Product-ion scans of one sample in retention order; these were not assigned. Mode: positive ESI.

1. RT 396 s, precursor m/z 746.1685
125.0018 45
184.0726 999
185.0765 116
186.0715 47
549.5107 40
599.5116 31
734.5681 267
735.5590 81
735.5981 174

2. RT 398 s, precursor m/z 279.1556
98.9756 772
149.0213 385
158.9956 999
159.0340 665
173.0544 44
201.0494 484
205.0840 85
219.0500 128
219.0617 447
219.0898 481
279.1537 133

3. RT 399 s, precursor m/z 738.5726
125.0020 8
184.0741 128
185.0773 44
186.0785 66
187.0857 23
388.2889 9
580.5257 67
583.5009 17
623.4996 24
721.5030 6
738.5813 999

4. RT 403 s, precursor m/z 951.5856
184.0692 36
341.3071 70
627.5320 932
834.5992 303
951.5933 999

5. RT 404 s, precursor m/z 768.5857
184.0732 164
341.3028 23
627.5329 405
653.5402 17
760.5851 41
768.5791 999

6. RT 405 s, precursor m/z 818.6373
184.0733 287
677.5500 71
760.5817 999

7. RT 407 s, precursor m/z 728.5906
264.2713 349
293.3022 68
294.3108 47
306.2836 48
337.2758 682
338.2778 999
339.2856 673
340.2940 210
341.2974 255
388.2620 36
389.2625 173
390.2751 343
391.2769 510
392.2831 334
462.2867 53
463.2916 40
530.5317 57
548.5384 388
585.5264 111
586.5208 149
587.5289 655
621.4534 84
710.5365 131
710.5984 778
710.6390 74

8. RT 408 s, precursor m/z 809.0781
125.0012 43
184.0742 999
185.0760 65
625.5134 113
749.5056 79
749.5280 35
782.5743 37

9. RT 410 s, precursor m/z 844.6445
184.0705 163
659.5693 33
761.5862 66
786.5980 999
786.6490 39
844.6484 318

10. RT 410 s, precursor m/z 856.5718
227.1204 10
509.4106 29
628.5361 8
651.5378 41
673.4834 25
673.5112 198
708.4966 8
797.5081 139
797.5466 72
856.5842 999

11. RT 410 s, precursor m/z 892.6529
184.0728 101
651.5310 253
652.5338 894
789.4512 65
792.5492 146
792.5820 45
793.5549 999
832.5050 193
834.6027 601
892.6551 287

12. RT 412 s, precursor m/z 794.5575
651.5330 90
652.5366 230
653.5397 999
794.5582 580

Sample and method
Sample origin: Rattus norvegicus
Strain: low capacity runner (LCR)
Method: positive mode
Material: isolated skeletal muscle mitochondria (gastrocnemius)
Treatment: 10 minutes exercise
Study: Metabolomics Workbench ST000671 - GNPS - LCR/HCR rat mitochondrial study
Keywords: Metabolomics Workbench, ST000671, MS analysis
